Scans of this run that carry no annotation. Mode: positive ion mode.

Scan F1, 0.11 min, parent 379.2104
strong (>30%): 214.944 258.950
medium (5-30%): 149.017 154.926 172.935 196.933 232.955 256.955 256.987 318.984

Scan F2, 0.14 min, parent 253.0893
strong (>30%): 59.062 116.968 195.036
medium (5-30%): 134.978 253.090

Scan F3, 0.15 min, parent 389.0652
strong (>30%): 195.036
medium (5-30%): 116.968 134.979 371.059 389.068

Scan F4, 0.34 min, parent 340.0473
strong (>30%): 177.035 179.032 181.029
medium (5-30%): 71.036 73.032 88.060 90.058 287.033
weak (<5%): 234.031 285.032

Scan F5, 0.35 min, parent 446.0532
strong (>30%): 177.043 179.041 285.047 287.046 338.051 340.048
medium (5-30%): 181.038 232.043 283.052 393.049

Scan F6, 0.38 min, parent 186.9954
strong (>30%): 104.993 112.895
medium (5-30%): 186.995

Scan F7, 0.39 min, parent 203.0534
strong (>30%): 120.967
medium (5-30%): 203.051
weak (<5%): 104.994

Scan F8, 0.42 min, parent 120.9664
strong (>30%): 61.043 61.069 79.991 120.967
medium (5-30%): 53.004 103.119
weak (<5%): 77.040 79.074

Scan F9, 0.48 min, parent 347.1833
strong (>30%): 347.186
medium (5-30%): 116.126 166.948 213.035 215.055 243.017 273.131 285.022 303.039 329.005

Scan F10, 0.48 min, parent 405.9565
strong (>30%): 346.020 405.959
medium (5-30%): 214.055 242.007 284.017 302.028 361.950 388.189
weak (<5%): 115.125 389.199

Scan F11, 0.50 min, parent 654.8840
strong (>30%): 376.932 392.911 425.138 474.821
medium (5-30%): 294.933 427.139 428.148 474.894 556.915 594.788

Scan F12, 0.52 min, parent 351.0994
strong (>30%): 187.000 351.098
medium (5-30%): 104.994 269.005 333.225
weak (<5%): 112.903 197.085 291.093

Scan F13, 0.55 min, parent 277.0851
strong (>30%): 277.086
medium (5-30%): 93.068 98.975 112.899 157.017 217.021 219.177
weak (<5%): 157.048 191.160 217.076

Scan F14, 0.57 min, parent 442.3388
strong (>30%): 425.315
medium (5-30%): 59.051 117.093 175.134 233.166 382.267 389.282 405.968 407.294
weak (<5%): 371.268

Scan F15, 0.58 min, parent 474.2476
strong (>30%): 474.253
medium (5-30%): 88.077 387.184 414.204
weak (<5%): 59.065 105.071 376.250 376.271 414.252 432.218

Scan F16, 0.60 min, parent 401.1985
strong (>30%): 401.194
medium (5-30%): 105.067 119.090 123.115 160.901 280.963 296.955 341.133 378.247 383.975

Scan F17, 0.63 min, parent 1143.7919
strong (>30%): 376.259 393.285 751.508 768.534
medium (5-30%): 1143.787

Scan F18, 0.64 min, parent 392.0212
strong (>30%): 288.059 332.045 376.258
medium (5-30%): 208.049 252.042 271.942 331.043 332.072 357.262 375.244

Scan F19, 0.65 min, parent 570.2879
strong (>30%): 195.035 570.287
medium (5-30%): 116.968

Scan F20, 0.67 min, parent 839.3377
strong (>30%): 453.168 463.329 464.332
medium (5-30%): 376.260 377.262 425.134 839.328

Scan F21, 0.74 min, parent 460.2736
strong (>30%): 119.086 415.212 460.270
medium (5-30%): 135.081 443.203
weak (<5%): 279.229 281.133 281.145 443.264 443.341

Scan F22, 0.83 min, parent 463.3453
strong (>30%): 376.260
medium (5-30%): 59.062 88.078 445.329
weak (<5%): 342.026

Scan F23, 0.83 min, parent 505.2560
strong (>30%): 505.259
medium (5-30%): 59.063 444.989 447.187
weak (<5%): 383.984 384.971 443.976 445.189 447.220 470.302

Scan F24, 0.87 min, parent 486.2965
strong (>30%): 486.293
medium (5-30%): 100.114 387.183 387.214 433.355 451.353 469.185 469.373
weak (<5%): 399.263 468.371

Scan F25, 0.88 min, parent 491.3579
strong (>30%): 392.253 491.355
medium (5-30%): 100.112 195.035 308.197 368.986 374.247 374.270 430.999
weak (<5%): 409.181

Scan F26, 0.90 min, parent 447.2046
strong (>30%): 447.205
medium (5-30%): 165.030 195.036 297.126 353.184 391.151 429.333
weak (<5%): 387.225 401.340 411.342

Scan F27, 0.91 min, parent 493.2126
strong (>30%): 331.131 395.100 451.160 493.219
medium (5-30%): 195.035 238.996 387.194 433.164 451.184 476.306

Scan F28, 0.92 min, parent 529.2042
strong (>30%): 473.145 529.210
medium (5-30%): 409.170

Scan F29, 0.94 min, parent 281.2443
strong (>30%): 98.971 100.973 102.966 149.028 158.994 159.033 160.997 161.034 189.172 263.198

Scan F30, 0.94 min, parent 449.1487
strong (>30%): 337.026 393.089 431.357 449.150
medium (5-30%): 59.065 260.983 337.045 393.067 403.363 413.332

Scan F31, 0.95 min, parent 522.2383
strong (>30%): 393.085 449.148
medium (5-30%): 260.994 337.022 505.217 522.236
weak (<5%): 466.177

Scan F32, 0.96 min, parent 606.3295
strong (>30%): 451.163 606.325
medium (5-30%): 100.113 395.102 550.267
weak (<5%): 331.135 377.094 387.211 433.143 433.169

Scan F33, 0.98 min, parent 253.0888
strong (>30%): 59.063 116.968 195.035
medium (5-30%): 253.089
weak (<5%): 134.979

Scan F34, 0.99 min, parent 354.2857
strong (>30%): 87.046 103.077 175.135 337.184 354.286
medium (5-30%): 59.056 105.971 232.978 251.024 294.252

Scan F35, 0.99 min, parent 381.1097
strong (>30%): 321.139 381.110
medium (5-30%): 59.063 200.967 240.986 260.943 260.963 299.147 346.244 347.011

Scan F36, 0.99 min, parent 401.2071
strong (>30%): 59.063 401.208
medium (5-30%): 240.140 289.079 340.956
weak (<5%): 239.135 296.954 299.151 341.194 383.328

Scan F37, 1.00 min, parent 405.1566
strong (>30%): 293.032 347.156 349.100 387.310
medium (5-30%): 59.064 346.011 349.082 349.120 388.184 388.202

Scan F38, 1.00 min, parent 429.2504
strong (>30%): 268.264 429.250
medium (5-30%): 59.064 308.975 369.006 371.045 371.066 371.328 383.322 383.353

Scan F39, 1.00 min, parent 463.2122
strong (>30%): 463.211
medium (5-30%): 59.063 376.257 446.114
weak (<5%): 88.074 171.126 365.142 403.121 403.149 430.076

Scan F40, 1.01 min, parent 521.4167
strong (>30%): 504.234 521.414
medium (5-30%): 59.067 195.034 196.042 347.296 448.171 485.382
weak (<5%): 461.318

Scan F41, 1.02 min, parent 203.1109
strong (>30%): 82.998 101.011 143.055
medium (5-30%): 111.005 119.018 119.028 143.016 143.035 185.088 203.107

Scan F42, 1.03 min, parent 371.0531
strong (>30%): 59.062 116.968 175.014 175.029 195.038 268.266 315.133 371.050
medium (5-30%): 59.072 259.075

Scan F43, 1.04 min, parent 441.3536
strong (>30%): 180.978 198.993 321.221 349.284 381.010 387.332 405.331 424.251 424.312 424.361

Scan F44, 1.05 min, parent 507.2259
strong (>30%): 195.033 451.161
medium (5-30%): 59.068 116.964 195.054 227.120 446.979 451.147 451.194 461.331

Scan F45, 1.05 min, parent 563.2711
strong (>30%): 563.272
medium (5-30%): 59.062
weak (<5%): 116.972 158.899 423.299 464.209 503.260 527.308 527.321

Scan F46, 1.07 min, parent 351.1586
strong (>30%): 193.063 277.087
medium (5-30%): 59.061 215.081 218.070 231.076 232.985 233.059 259.083 334.249

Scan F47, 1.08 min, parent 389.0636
strong (>30%): 195.036
medium (5-30%): 116.969 371.052 371.067
weak (<5%): 134.978 329.006 389.064

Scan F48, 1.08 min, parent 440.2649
strong (>30%): 57.071 100.116 149.018 180.977 198.989 283.182 311.117 423.239 423.305 440.263

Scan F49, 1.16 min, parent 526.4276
strong (>30%): 249.185 327.205 491.386 526.430
medium (5-30%): 133.087 385.285 468.313 473.357 491.368 509.401

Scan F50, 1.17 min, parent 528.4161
strong (>30%): 475.378 493.388 511.401 528.415
medium (5-30%): 177.114 351.253 371.224 387.259 439.366 457.365

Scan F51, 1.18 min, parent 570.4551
strong (>30%): 184.074 570.456
medium (5-30%): 116.970 186.082 195.036 371.223 371.240 393.095 535.401 553.449

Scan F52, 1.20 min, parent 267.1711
strong (>30%): 98.985 211.108
medium (5-30%): 80.976 155.046 267.172
weak (<5%): 249.194 249.229 250.170

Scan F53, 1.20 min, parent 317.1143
strong (>30%): 256.966 317.114
medium (5-30%): 98.985 196.923 196.948 256.988 274.978 282.250 300.279
weak (<5%): 214.954

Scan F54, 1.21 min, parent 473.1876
strong (>30%): 195.036
medium (5-30%): 116.968 473.181
weak (<5%): 134.978 279.095

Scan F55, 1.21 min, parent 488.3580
strong (>30%): 471.335 488.360
medium (5-30%): 121.067 233.193 277.221 359.206
weak (<5%): 165.090 191.105 209.114 321.246

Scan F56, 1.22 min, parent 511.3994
strong (>30%): 390.967 430.378 451.004 476.376 493.388 494.393
medium (5-30%): 232.989 306.882 458.373 475.379

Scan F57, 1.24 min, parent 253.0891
strong (>30%): 59.063 116.968 195.036
medium (5-30%): 253.088
weak (<5%): 88.938 134.977

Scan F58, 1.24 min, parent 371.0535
strong (>30%): 59.060 116.970 195.036 371.054
medium (5-30%): 118.980 268.261 310.994 336.302 353.039 355.073

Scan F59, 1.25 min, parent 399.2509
strong (>30%): 299.162 399.248
medium (5-30%): 199.073 256.964 338.970
weak (<5%): 57.072 101.096 125.000 180.978 339.179

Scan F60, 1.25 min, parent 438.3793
strong (>30%): 239.147 421.350 438.379
medium (5-30%): 89.060 100.117 133.082 239.170 317.240 385.307 403.332

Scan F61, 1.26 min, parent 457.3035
strong (>30%): 59.062 457.305
medium (5-30%): 293.008 314.985 337.192 346.023 396.988 399.251 421.376 422.334

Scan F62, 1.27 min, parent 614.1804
strong (>30%): 614.178
medium (5-30%): 555.159 555.183
weak (<5%): 227.201 415.276 496.163 516.296 551.290 579.439 597.179

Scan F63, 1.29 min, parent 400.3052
strong (>30%): 271.154 383.287
medium (5-30%): 89.058 121.066 165.089 199.077 299.168 300.166 342.085 383.243

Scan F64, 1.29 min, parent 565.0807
strong (>30%): 371.053
medium (5-30%): 116.969 195.036 311.001 329.008 353.068 504.197 505.327
weak (<5%): 353.043 427.349

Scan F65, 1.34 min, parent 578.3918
strong (>30%): 520.340
medium (5-30%): 184.073 502.328 578.393

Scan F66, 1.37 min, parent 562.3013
strong (>30%): 104.108 452.163 535.338
medium (5-30%): 184.065 184.074 343.205 368.251 542.334

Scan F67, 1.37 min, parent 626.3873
strong (>30%): 568.338
medium (5-30%): 184.075 550.334 626.396
weak (<5%): 104.107 461.201 566.319 591.465

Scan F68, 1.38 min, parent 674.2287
strong (>30%): 614.180 616.174
medium (5-30%): 557.160
weak (<5%): 557.184 614.238

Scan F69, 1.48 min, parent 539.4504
strong (>30%): 503.409 504.413 521.419
medium (5-30%): 104.108 379.279 479.184 485.394 486.401 502.328 522.423

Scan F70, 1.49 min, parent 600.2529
strong (>30%): 59.063 479.187 518.322 540.239 542.319
medium (5-30%): 415.251 459.249 483.246 497.202 538.218

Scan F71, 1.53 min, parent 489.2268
strong (>30%): 489.229
medium (5-30%): 59.063 105.071 195.037 237.085 436.385 472.398
weak (<5%): 392.350 418.367 429.015

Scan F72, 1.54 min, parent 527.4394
strong (>30%): 527.439
medium (5-30%): 59.063
weak (<5%): 133.085 217.017 239.001 327.202 328.200 467.203 467.229 510.390

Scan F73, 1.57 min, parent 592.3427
strong (>30%): 533.264 592.337
medium (5-30%): 398.245 534.300 575.409
weak (<5%): 104.108 518.325 534.348 557.429 557.468

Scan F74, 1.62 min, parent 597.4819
strong (>30%): 497.339 498.344 535.289 597.481
medium (5-30%): 59.063 104.110 184.075 479.269 513.183 518.327

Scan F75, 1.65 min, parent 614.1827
strong (>30%): 614.183
medium (5-30%): 555.170
weak (<5%): 133.083 415.250 497.339 518.329 554.320 579.439 594.300 597.457

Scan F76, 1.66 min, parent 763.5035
strong (>30%): 104.106 515.818 616.175
medium (5-30%): 184.073 478.332 496.353 510.266 515.311 569.339 703.251

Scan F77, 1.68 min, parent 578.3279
strong (>30%): 520.337 578.331
medium (5-30%): 104.107 184.072 459.239 462.283 518.319 526.305
weak (<5%): 403.204 518.341

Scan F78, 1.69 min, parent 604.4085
strong (>30%): 546.353
medium (5-30%): 184.074 587.420
weak (<5%): 528.348

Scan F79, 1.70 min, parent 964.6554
strong (>30%): 518.320
medium (5-30%): 459.250 496.338 964.652

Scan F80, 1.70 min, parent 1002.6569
strong (>30%): 991.674 1002.659
medium (5-30%): 496.337 518.321 534.293 616.179
weak (<5%): 459.239 674.207 991.622 991.725

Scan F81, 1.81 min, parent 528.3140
strong (>30%): 528.320
medium (5-30%): 104.108 387.288 469.289 510.301
weak (<5%): 339.293 425.264 493.386 504.341 511.401

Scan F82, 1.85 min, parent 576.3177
strong (>30%): 229.004 435.169 477.215 576.324
medium (5-30%): 100.113 183.042 379.100 417.164
weak (<5%): 165.034 558.461

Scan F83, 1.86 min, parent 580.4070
strong (>30%): 522.355
medium (5-30%): 184.073 504.343 580.403

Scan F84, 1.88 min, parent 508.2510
strong (>30%): 229.002 435.169 491.232
medium (5-30%): 165.031 183.042 379.105
weak (<5%): 147.021 151.111 207.174 367.288

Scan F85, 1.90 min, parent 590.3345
strong (>30%): 435.169 491.233 590.338
medium (5-30%): 100.113 183.041 229.004 379.112
weak (<5%): 165.030 417.163 510.450

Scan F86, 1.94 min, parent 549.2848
strong (>30%): 549.284
medium (5-30%): 59.063
weak (<5%): 184.073 195.035 229.006 435.170 490.245 493.217 531.346

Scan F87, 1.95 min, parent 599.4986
strong (>30%): 319.195 599.494
medium (5-30%): 59.063 337.204

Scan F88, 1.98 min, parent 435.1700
strong (>30%): 229.002 435.167
medium (5-30%): 117.010 147.021 165.031 183.042 379.107
weak (<5%): 83.050 159.021 417.156

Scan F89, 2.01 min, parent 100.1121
strong (>30%): 55.057 83.088 100.114
medium (5-30%): 53.043

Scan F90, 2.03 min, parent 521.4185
strong (>30%): 184.074 259.013 401.199 465.188 503.413 510.360
medium (5-30%): 195.040 213.048 473.267 485.404

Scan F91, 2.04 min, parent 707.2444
strong (>30%): 427.010 457.152 513.214 707.249
medium (5-30%): 217.013 445.028 513.365
weak (<5%): 512.360 616.172 616.181

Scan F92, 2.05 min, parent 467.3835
strong (>30%): 59.063 467.386
medium (5-30%): 404.348 404.369 414.346 432.349 450.352
weak (<5%): 133.103 386.356 432.324

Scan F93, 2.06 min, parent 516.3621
strong (>30%): 516.362
medium (5-30%): 413.264 457.287 457.307
weak (<5%): 104.117 327.278 333.304 333.349 359.204 460.285

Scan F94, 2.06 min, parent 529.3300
strong (>30%): 529.330
medium (5-30%): 104.108 335.123 335.216 473.134 492.342 499.793
weak (<5%): 162.947 316.949 492.271

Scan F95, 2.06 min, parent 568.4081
strong (>30%): 510.355
medium (5-30%): 184.074 492.347 568.406

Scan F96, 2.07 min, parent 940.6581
strong (>30%): 532.336
medium (5-30%): 473.266 940.664

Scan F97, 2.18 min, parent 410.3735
strong (>30%): 59.063 149.023 410.374
medium (5-30%): 167.037 393.221 393.240
weak (<5%): 113.135 115.076 261.148 279.153

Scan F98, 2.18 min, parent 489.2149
strong (>30%): 321.027 377.092 433.151 489.213
medium (5-30%): 147.020
weak (<5%): 175.015 241.061

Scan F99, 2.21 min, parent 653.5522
strong (>30%): 653.554
medium (5-30%): 59.063 184.074 477.114 511.197 593.196 593.221 593.383
weak (<5%): 185.078 195.032

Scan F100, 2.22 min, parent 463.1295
strong (>30%): 223.062 225.046 281.051 445.382 446.121
medium (5-30%): 207.030 345.211 355.084 359.191 430.095

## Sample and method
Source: Homo sapiens
Study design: Plasma from patients with treatment-resistant depression undergoing electroconvulsive therapy was profiled by untargeted LC-MS. Samples were taken before the first ECT treatment and about 3 weeks later, before the tenth treatment, to look for biomarkers of treatment response.
Sample: clinical group: treatment-resistant depression; treatment: electroconvulsive therapy; time: baseline before first ECT; material: blood plasma; method: QTOF positive mode
Study: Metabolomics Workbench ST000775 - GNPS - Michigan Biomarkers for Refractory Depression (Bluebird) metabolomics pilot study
